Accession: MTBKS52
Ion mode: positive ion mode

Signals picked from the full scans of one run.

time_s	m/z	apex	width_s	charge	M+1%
952	706.528	5.3e1	3	-	-
952	512.528	4.7e1	13	-	-
952	642.591	3.8e1	3	-	-
952	633.627	3.6e1	6	-	-
952	535.511	3.3e1	7	-	-
952	357.256	2.5e1	4	-	-
952	665.453	1.8e1	2	-	-
953	622.628	7.9e1	8	-	-
953	689.494	7.3e1	4	-	-
953	510.498	5.0e1	5	-	-
953	527.440	4.5e1	3	-	-
953	704.729	3.5e1	6	-	-
953	706.712	2.6e1	4	-	-
953	580.592	9.0e1	11	-	-
953	617.427	6.9e1	4	-	-
953	648.640	6.9e1	6	-	-
953	596.614	6.6e1	44	-	-
953	574.541	5.7e1	17	-	-
953	560.523	4.1e1	6	-	-
953	633.436	3.9e1	5	-	-
953	669.614	2.1e1	5	-	-
954	380.216	7.9e1	4	-	-
954	617.436	7.7e1	5	-	-
954	601.431	6.0e1	4	-	-
954	577.556	4.5e1	3	-	-
954	313.270	4.4e1	3	-	-
954	382.206	3.2e1	5	-	-
954	498.508	3.1e1	17	-	-
954	381.238	3.0e1	6	-	-
954	601.560	3.0e1	9	-	-
954	599.423	9.0e1	5	-	-
954	564.561	7.5e1	2	-	-
954	600.429	7.1e1	4	-	-
954	662.670	5.8e1	16	-	-
954	632.619	5.8e1	4	-	-
954	591.572	4.9e1	3	-	-
954	674.660	4.1e1	9	-	-
954	708.521	2.2e1	8	-	-
954	927.252	2.1e1	11	-	-
954	443.340	1.7e1	5	-	-
955	737.502	8.2e1	6	-	-
955	568.584	7.0e1	14	-	-
955	616.573	6.3e1	4	-	-
955	534.516	4.7e1	10	-	-
955	621.619	4.5e1	18	-	-
955	337.278	3.3e1	9	-	-
955	181.126	2.7e1	4	-	-
955	691.687	2.5e1	6	-	-
955	507.471	2.1e1	4	-	-
955	562.536	5.7e1	10	-	-
955	243.891	5.5e1	8	-	-
955	686.660	3.1e1	11	-	-
955	668.630	3.0e1	5	-	-
955	520.494	3.0e1	6	-	-
955	627.559	2.2e1	6	-	-
955	756.715	2.1e1	5	-	-
956	620.627	7.4e1	4	-	-
956	651.667	3.7e1	5	-	-
956	658.631	3.5e1	4	-	-
956	223.995	2.7e1	15	-	-
956	573.525	2.5e1	5	-	-
956	641.575	2.1e1	3	-	-
956	530.473	1.7e1	3	-	-
956	592.594	8.4e1	5	-	-
956	590.574	7.7e1	5	-	-
956	526.538	4.8e1	9	-	-
956	631.610	3.4e1	8	-	-
956	704.708	2.9e1	10	-	-
957	588.549	5.8e1	4	-	-
957	666.689	5.0e1	8	-	-
957	623.627	3.9e1	4	-	-
957	284.913	2.5e1	2	-	-
957	608.617	8.0e1	21	-	-
957	622.638	6.8e1	6	-	-
957	662.659	6.3e1	3	-	-
957	630.597	5.5e1	6	1	59
957	638.668	5.4e1	8	-	-
957	628.578	5.2e1	8	-	-
957	646.644	5.1e1	8	-	-
957	605.586	4.8e1	21	-	-
957	815.541	4.6e1	6	-	-
957	808.564	4.3e1	4	-	-
957	690.690	4.1e1	14	-	-
957	611.638	2.7e1	3	-	-
957	483.371	2.2e1	4	-	-
958	578.570	8.8e1	31	1	45
958	773.526	6.7e1	7	-	-
958	602.572	5.3e1	11	-	-
958	522.500	4.2e1	5	-	-
958	597.610	3.5e1	3	-	-
958	551.541	3.5e1	7	-	-
958	533.498	2.3e1	7	-	-
958	518.467	2.1e1	6	-	-
958	401.292	2.0e1	4	-	-
958	554.577	7.2e1	5	-	-
958	636.650	6.8e1	27	-	-
958	482.468	2.3e1	4	-	-
958	728.720	1.7e1	3	-	-
959	611.475	8.1e1	4	-	-
959	607.606	5.6e1	4	-	-
